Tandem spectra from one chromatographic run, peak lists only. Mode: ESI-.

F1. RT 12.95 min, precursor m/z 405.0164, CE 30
m/z: 190.2003,196.2526,231.0049,240.9881,254.9859,260.9949,278.9841,281.0015,301.0074,305.0046,311.8213,320.9748,324.9938,344.9818,364.9865,384.9930
Rel. Int.: 7,8,7,25,47,87,14,100,24,10,9,12,23,11,10,12

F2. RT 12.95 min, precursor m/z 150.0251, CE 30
m/z: 68.9942,72.9585,96.9855,104.0194,105.0157,111.8980,130.0163,131.0118,138.8812
Rel. Int.: 8,7,5,76,100,5,29,35,4

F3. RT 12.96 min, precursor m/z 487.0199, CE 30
m/z: 69.9593,104.1354,263.8869,266.9837,272.9963,302.9834,318.9823,322.9913,323.9958,342.9969,363.0041,366.9787,386.9854
Rel. Int.: 23,5,5,10,9,49,6,100,6,60,23,8,6

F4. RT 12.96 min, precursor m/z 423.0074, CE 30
m/z: 278.9876,298.9909,299.9945,302.9886,318.9989,322.9749,342.9789,362.9844,382.9875,391.4794,402.9896
Rel. Int.: 64,100,6,6,22,5,5,9,6,4,5

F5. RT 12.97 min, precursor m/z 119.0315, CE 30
m/z: 55.5139,59.1218,59.5214,62.1160,68.2518,71.2501,74.6268,76.9482,78.6746,83.2977,110.0475
Rel. Int.: 58,55,52,66,51,100,54,58,51,62,62

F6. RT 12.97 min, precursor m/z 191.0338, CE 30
m/z: 57.9968,58.9930,87.9237,102.9471,103.9190,105.0158,111.0074,127.0154,129.0198,130.0164,131.0123,133.0119,142.9910,145.0118,146.9371,170.9857,174.0242
Rel. Int.: 2,14,4,100,4,6,5,2,3,8,4,3,3,4,35,7,3

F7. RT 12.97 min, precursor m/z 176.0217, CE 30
m/z: 72.9614,79.8939,92.9945,98.8651,113.0007,118.9648,126.1415,130.0166,131.0137,146.9608,147.9630,154.9915,156.9909,160.9758,176.0228
Rel. Int.: 3,3,17,3,18,15,3,7,3,100,7,5,4,7,7

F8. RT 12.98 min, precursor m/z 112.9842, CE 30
m/z: 68.9943,112.9837
Rel. Int.: 100,7

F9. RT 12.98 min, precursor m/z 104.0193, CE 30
m/z: 54.9502,55.0942,87.7364,100.4169
Rel. Int.: 81,89,85,100

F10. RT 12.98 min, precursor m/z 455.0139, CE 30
m/z: 69.8789,70.0921,82.8788,112.9848,169.0554,204.9908,247.1872,253.0625,256.9831,290.9863,291.9873,304.9844,310.9915,311.9990,330.9996,334.9764,351.0096,354.9853,374.9892,394.9923,414.9993
Rel. Int.: 21,5,5,7,6,5,6,5,5,100,7,6,90,7,56,9,9,16,13,10,5

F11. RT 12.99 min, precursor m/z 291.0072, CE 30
m/z: 129.0198,130.0153,131.0124,144.0313,145.0286,159.1530,162.9977,166.9917,186.9969,192.9898,204.9880,207.0043,217.0328,218.0310,230.9882,242.9876,244.0292,245.0230,246.0631,247.0619,250.9942,270.9771
Rel. Int.: 23,74,100,33,92,11,14,12,97,14,38,36,17,28,17,18,25,11,11,12,14,84

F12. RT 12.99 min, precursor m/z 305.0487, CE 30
m/z: 130.0153,131.0121,154.9915,172.0296,173.0266,174.0240,175.0192,178.9927,181.0060,216.9903,220.9829,224.9971,243.0315,244.0295,244.9824,261.0431,262.0383,264.9904,284.9984,286.0416,287.0389,288.0335
Rel. Int.: 15,13,5,4,41,100,46,4,4,11,5,4,8,10,26,11,14,28,12,11,54,40

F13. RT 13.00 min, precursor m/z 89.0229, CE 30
m/z: 71.9969,89.0232
Rel. Int.: 8,100

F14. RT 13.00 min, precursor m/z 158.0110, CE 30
m/z: 70.9572,86.9921,92.9938,97.0644,102.9878,105.0158,108.0568,113.0600,114.0898,114.9871,129.0198,130.0165,131.0122,143.1874,158.0106
Rel. Int.: 7,5,5,4,9,3,3,3,3,20,10,100,95,3,26

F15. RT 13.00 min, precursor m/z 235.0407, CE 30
m/z: 78.9308,89.0033,97.0200,102.0036,102.9997,103.9190,104.0195,105.0158,131.0123,150.9999,159.0065,166.9917,170.9857,173.0269,174.0242,175.0193,188.0394,189.0363,194.9862,214.9938,217.0358,218.0311
Rel. Int.: 4,6,4,14,100,8,6,10,8,11,19,5,5,6,10,5,14,36,14,33,34,50

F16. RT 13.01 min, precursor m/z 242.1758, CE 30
m/z: 146.9592,174.9556,181.1585,182.1618,198.1860,202.9928,223.0001,224.1634,225.1508,226.1540,242.1776
Rel. Int.: 1,1,13,1,1,1,1,3,36,4,100

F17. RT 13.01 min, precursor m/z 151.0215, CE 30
m/z: 104.0195,105.0158,122.9513,130.0152,131.0124,136.9320
Rel. Int.: 18,100,3,8,26,4

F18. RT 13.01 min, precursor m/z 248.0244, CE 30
m/z: 102.9997,112.9848,130.0166,131.0120,173.0269,174.0240,175.0192,177.0909,198.9983,201.0209,202.0193,203.0145,205.0848,206.9874,209.0018,217.0352,218.0305,219.0263,220.0295,221.0266,226.9950,228.9895
Rel. Int.: 12,7,12,22,18,81,49,13,9,17,96,61,17,7,7,28,100,59,15,11,14,24

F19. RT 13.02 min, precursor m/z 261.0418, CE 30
m/z: 129.0198,130.0166,131.0122,216.0393,217.0330,218.0311,219.0266,242.0343,243.0311,244.0257,261.0397
Rel. Int.: 26,100,60,3,17,27,3,2,9,9,11

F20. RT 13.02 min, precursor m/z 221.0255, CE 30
m/z: 87.9237,89.0034,92.9938,103.9190,106.1280,113.0007,122.9009,130.0166,131.0121,145.0284,154.9915,174.0242,175.0191,176.0184,184.8783,185.8742,190.0188,191.0140,192.9898,193.9931,200.9969,203.0148
Rel. Int.: 2,16,3,8,3,5,2,5,16,8,10,31,100,7,3,7,3,5,3,2,5,7

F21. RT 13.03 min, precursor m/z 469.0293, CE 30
m/z: 161.1444,168.1169,264.9882,278.9885,284.9968,293.0027,298.9916,305.0045,316.9816,325.0106,344.9818,348.9912,369.0008,389.0006,409.0107,428.9912
Rel. Int.: 6,6,9,23,52,7,11,100,16,52,21,11,8,6,8,11

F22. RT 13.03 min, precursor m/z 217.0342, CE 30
m/z: 52.0429,85.0125,86.0085,87.0050,130.0166,144.0313,152.9959,171.0302,172.0272,197.0031,199.0223,200.0192,217.0328
Rel. Int.: 1,1,8,6,1,2,1,2,6,1,2,4,100

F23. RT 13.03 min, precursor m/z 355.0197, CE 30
m/z: 154.9915,198.9983,202.9928,204.9880,210.9994,220.9829,228.9900,231.0050,248.9959,250.0014,251.0096,254.9864,264.9882,266.9865,270.9796,274.9966,294.9780,295.9840,312.0408,314.9858,315.9883,334.9939
Rel. Int.: 12,12,10,30,45,13,30,100,18,11,43,23,12,64,21,40,98,11,11,94,11,41

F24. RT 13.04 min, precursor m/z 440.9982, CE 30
m/z: 70.9839,94.1104,266.9879,293.0693,294.9819,297.0155,316.9810,317.9850,336.9897,340.9846,356.9921,380.9905,381.7322,400.9867
Rel. Int.: 6,3,11,4,3,6,100,6,22,17,4,7,4,4

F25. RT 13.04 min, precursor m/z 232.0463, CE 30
m/z: 70.0037,86.0085,87.0050,92.9938,99.9243,100.0248,101.0209,102.0035,115.9193,116.9273,144.9224,166.9896,175.9409,182.9855,187.0430,187.9416,190.9915,192.9898,204.9880,210.9992,212.9959,232.0473
Rel. Int.: 5,2,6,2,2,1,3,5,4,2,1,2,1,2,2,1,2,1,2,3,1,100

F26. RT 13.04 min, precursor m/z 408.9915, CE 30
m/z: 209.0018,232.9823,254.9864,265.0127,282.9823,300.9926,304.9834,328.9870,348.9912,354.8584,368.9807,388.9933,406.0533,408.9950
Rel. Int.: 4,5,5,8,9,7,100,19,15,5,8,6,5,9

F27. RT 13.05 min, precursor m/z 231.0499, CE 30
m/z: 84.1185,86.0085,87.0051,99.9243,100.0248,101.0036,102.0036,103.8557,115.9193,116.9273,144.9224,166.9917,171.0048,182.9855,185.8742,187.8707,190.9924,200.0193,210.9992,214.0346,231.0514
Rel. Int.: 1,4,6,7,4,2,2,2,3,2,3,3,3,5,2,2,9,2,11,2,100

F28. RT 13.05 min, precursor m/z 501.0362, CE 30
m/z: 63.0832,66.8910,102.8620,140.0670,290.9867,296.9961,310.9926,317.0046,328.9813,330.9998,337.0078,356.9793,376.9877,400.9943,430.0805
Rel. Int.: 15,13,15,16,40,96,28,100,25,21,75,44,24,14,21

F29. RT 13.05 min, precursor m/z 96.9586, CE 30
m/z: 69.9172,78.9574,79.9556,96.9584
Rel. Int.: 9,68,5,100

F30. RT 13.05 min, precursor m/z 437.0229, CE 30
m/z: 72.9656,250.9904,252.9899,266.9863,272.9955,286.9887,288.9913,290.9867,293.0028,296.9815,313.0103,316.9816,332.9792,336.9917,356.9793,376.9946
Rel. Int.: 10,11,10,47,100,10,12,16,94,13,36,18,16,22,11,16

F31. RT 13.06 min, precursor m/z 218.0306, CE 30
m/z: 86.0084,87.0051,130.0152,144.0313,145.0284,172.0273,173.0244,198.9983,200.0196,201.0158,218.0310
Rel. Int.: 3,7,1,1,1,4,5,1,2,1,100

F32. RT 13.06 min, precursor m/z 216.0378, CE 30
m/z: 56.0860,74.9741,85.0125,86.0085,87.0051,128.8379,143.0364,152.9959,171.0302,171.1385,194.9862,197.0031,198.0273,199.0223,216.0384
Rel. Int.: 1,1,4,12,4,1,2,2,5,4,2,3,2,5,100

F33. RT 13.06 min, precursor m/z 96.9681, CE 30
m/z: 78.9574,79.9563
Rel. Int.: 100,6

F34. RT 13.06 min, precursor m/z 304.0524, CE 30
m/z: 129.0198,130.0152,131.0123,172.0296,173.0268,174.0242,175.0192,198.9983,216.9902,224.9971,242.0348,243.0307,244.9820,258.0453,260.0464,261.0403,262.9947,264.9910,282.9823,284.9966,286.0407,287.0394
Rel. Int.: 9,13,6,11,75,100,23,8,25,6,6,11,27,6,8,17,8,41,16,17,41,65

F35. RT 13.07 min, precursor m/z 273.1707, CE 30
m/z: 59.0126,128.0234,129.0194,130.0151,143.0348,144.0313,166.9917,169.0072,180.9899,189.0141,193.1578,204.9880,211.1707,212.9959,213.1492,214.1534,230.0554,232.9857,252.1827,252.9895,255.1602,273.1717
Rel. Int.: 21,6,27,21,12,11,6,18,4,5,5,6,35,6,100,10,7,29,4,26,17,52

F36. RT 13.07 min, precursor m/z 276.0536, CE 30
m/z: 129.0198,130.0153,131.0123,143.0348,144.0314,145.0284,192.9878,216.9904,231.0522,232.0473,233.0428,236.9962,244.0266,254.9842,257.0456,258.0406,259.0390,276.0547
Rel. Int.: 7,62,100,3,29,45,6,2,6,25,15,4,5,5,2,8,3,10

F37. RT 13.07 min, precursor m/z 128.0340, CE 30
m/z: 56.0406,66.8718,72.0880,111.5251,128.0344
Rel. Int.: 27,28,48,28,100

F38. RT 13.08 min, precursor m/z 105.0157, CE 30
m/z: 58.2882,61.6138,62.3231,71.5075
Rel. Int.: 59,59,61,100

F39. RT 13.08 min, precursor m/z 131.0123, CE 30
m/z: 53.4641,69.7980,72.0340,83.4515,94.7361
Rel. Int.: 13,100,15,15,15

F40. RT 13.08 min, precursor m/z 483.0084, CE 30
m/z: 72.9591,80.8790,82.9741,101.8572,109.1258,122.8932,264.9923,272.9963,279.0058,285.9035,290.9867,299.0099,310.9926,318.9824,338.9906,358.9901,378.9952
Rel. Int.: 16,17,14,19,17,17,18,24,79,18,41,77,32,100,81,49,22

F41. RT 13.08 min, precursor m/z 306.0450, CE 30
m/z: 130.0149,131.0123,173.0266,174.0221,175.0193,192.9898,216.9873,218.0310,220.9829,226.9917,243.0307,244.0258,244.9832,261.0396,262.0388,263.0353,264.9865,266.9868,284.9932,287.0391,288.0341,289.0323
Rel. Int.: 12,21,12,89,100,3,5,4,4,3,5,13,10,6,16,9,11,33,4,24,61,22

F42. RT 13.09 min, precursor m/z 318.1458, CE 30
m/z: 70.0798,128.0082,173.0269,174.0242,182.9878,187.0406,194.9862,204.9880,214.9942,232.1344,232.9823,233.1375,238.9922,254.9864,258.9995,270.9796,275.1395,278.9864,298.9970,300.0586,301.0520,318.1460
Rel. Int.: 27,52,12,14,14,8,7,10,6,86,16,14,12,10,15,10,11,40,24,9,13,100

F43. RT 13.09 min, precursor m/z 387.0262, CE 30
m/z: 52.9693,112.9837,123.9911,158.9057,216.9904,222.9970,236.9933,240.9881,243.0061,254.9864,263.0123,282.9823,286.9933,302.9836,306.9795,318.1464,326.9823,346.9962,366.9854
Rel. Int.: 11,17,10,11,33,36,19,14,90,23,76,100,26,29,43,11,63,30,46

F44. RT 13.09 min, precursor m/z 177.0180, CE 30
m/z: 78.9574,92.9946,113.0009,115.0202,131.0137,132.0120,141.8656,146.9609,156.9890,177.0194
Rel. Int.: 13,100,83,16,40,54,10,10,10,32

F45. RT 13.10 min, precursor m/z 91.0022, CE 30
m/z: 50.7307,56.0601,70.7457,81.1633
Rel. Int.: 46,35,100,41

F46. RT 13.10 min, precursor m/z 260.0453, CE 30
m/z: 128.0233,129.0197,130.0166,131.0122,216.0382,217.0356,218.0308,240.9878,242.0344,243.0304,260.0463
Rel. Int.: 5,58,100,30,10,26,9,2,7,13,9

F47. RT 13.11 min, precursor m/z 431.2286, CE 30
m/z: 125.0959,169.0867,187.0965,188.1005,261.1356,262.1392,267.0044,287.0118,306.9795,310.9977,326.9868,350.9847,370.9922,390.9803,410.9951,431.2263
Rel. Int.: 32,4,100,4,42,2,4,3,5,2,2,3,3,3,2,11

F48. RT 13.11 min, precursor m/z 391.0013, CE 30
m/z: 107.1442,157.8884,166.8934,181.7847,195.2292,230.1149,244.2246,244.9830,254.9864,266.9879,284.9932,286.9930,290.9867,304.9844,310.9926,330.9883,350.9909,370.9922
Rel. Int.: 5,5,4,5,5,6,5,7,9,100,6,59,13,6,7,9,15,14

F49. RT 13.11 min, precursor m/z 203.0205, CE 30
m/z: 129.0197,130.0166,157.0151,158.0108,174.0243,182.9855
Rel. Int.: 7,18,36,100,3,3

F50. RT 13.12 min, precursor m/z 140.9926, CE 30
m/z: 66.1005,68.3465,70.9164,73.6826,76.4722,79.4743,86.9136,122.1394
Rel. Int.: 83,81,70,80,75,100,78,84

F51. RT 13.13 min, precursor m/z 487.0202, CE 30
m/z: 70.0171,254.3196,266.9837,289.2617,300.9926,302.9878,316.9816,322.9914,323.9958,342.9964,363.0041,366.9787,435.9346
Rel. Int.: 29,6,6,6,9,40,14,100,7,52,19,9,6

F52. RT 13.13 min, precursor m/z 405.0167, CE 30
m/z: 72.9609,82.9641,108.9897,165.9689,170.9857,204.9881,228.9900,240.9881,254.9864,260.9950,264.9882,276.9883,281.0011,284.9796,301.0074,304.9844,320.9802,324.9883,344.9818,364.9798,384.9930,396.2911
Rel. Int.: 7,7,7,7,10,11,10,25,32,79,8,9,100,14,24,18,12,17,12,17,13,8

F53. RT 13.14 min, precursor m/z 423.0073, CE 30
m/z: 80.0853,108.9886,205.1496,248.9959,276.9926,278.9834,298.9905,299.9945,302.9886,305.9871,318.9991,340.0040,342.9789,362.9910,374.2465,375.2511,376.2522,377.2516,382.9946,402.9819,423.0038
Rel. Int.: 4,4,4,9,5,71,100,6,7,5,21,5,10,13,13,11,95,9,9,9,8

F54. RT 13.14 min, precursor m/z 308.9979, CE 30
m/z: 51.8983,69.9687,125.9241,165.9750,192.9898,204.9882,219.0268,224.9937,225.9992,228.9900,240.9881,242.9876,244.0256,248.9959,264.1555,267.9879,268.9827,288.9906,297.3410,308.9943
Rel. Int.: 5,24,6,5,7,100,8,71,6,11,9,16,5,8,5,12,28,28,5,20

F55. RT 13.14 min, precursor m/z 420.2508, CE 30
m/z: 374.2464,375.2508
Rel. Int.: 100,11

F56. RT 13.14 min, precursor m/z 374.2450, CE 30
m/z: 374.2464
Rel. Int.: 100

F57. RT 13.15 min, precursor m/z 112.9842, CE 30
m/z: 68.9943,112.9837
Rel. Int.: 100,4

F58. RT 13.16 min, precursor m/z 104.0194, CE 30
m/z: 64.8617,66.0328,69.9993,75.5495,78.5721
Rel. Int.: 15,16,100,16,19

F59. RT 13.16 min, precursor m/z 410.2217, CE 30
m/z: 112.9848,175.0874,305.9871,306.9795,330.9826,350.9847,370.9922,374.2465,390.9949
Rel. Int.: 31,27,55,42,54,49,33,100,26

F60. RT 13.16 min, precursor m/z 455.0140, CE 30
m/z: 71.9032,290.9860,291.9921,304.9844,310.9923,311.9937,328.9870,331.0001,351.0034,354.9853,374.9892
Rel. Int.: 7,74,8,9,100,6,9,57,7,8,21

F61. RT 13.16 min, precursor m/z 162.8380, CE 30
m/z: 59.0120,72.9591,77.9908,92.9938,118.9906,131.0123,142.9910,162.8379
Rel. Int.: 3,3,3,5,29,3,9,100

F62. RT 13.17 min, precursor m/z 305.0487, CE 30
m/z: 130.0154,131.0127,154.9915,173.0269,174.0243,175.0191,181.0083,201.0131,216.9904,218.0310,219.0053,220.9829,243.0311,244.0264,244.9826,261.0438,262.0388,264.9909,284.9979,286.0399,287.0395,288.0334
Rel. Int.: 13,13,3,39,100,49,3,4,7,3,3,5,11,11,22,11,16,23,13,10,52,42

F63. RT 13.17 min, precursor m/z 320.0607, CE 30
m/z: 130.0152,131.0123,174.0242,175.0188,188.0393,189.0363,204.9880,214.9942,216.9904,232.9823,236.9968,240.9881,254.9864,258.9995,260.9956,278.9840,281.0016,288.0338,298.9916,301.0520,302.0492,303.0486
Rel. Int.: 33,41,67,100,76,63,34,30,31,63,35,43,64,53,54,97,59,38,69,30,100,39

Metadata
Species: Homo sapiens
Mass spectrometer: Agilent 6545 QTOF
Run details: material: breast cancer cells; extract: 80% methanol; strain: MDA-MB-231; genotype: control (empty vector); chromatography: Reversed phase; Agilent InfityLab Poroshell 120 SB-C18 (100 x 2.1mm, 2.7um)
Study: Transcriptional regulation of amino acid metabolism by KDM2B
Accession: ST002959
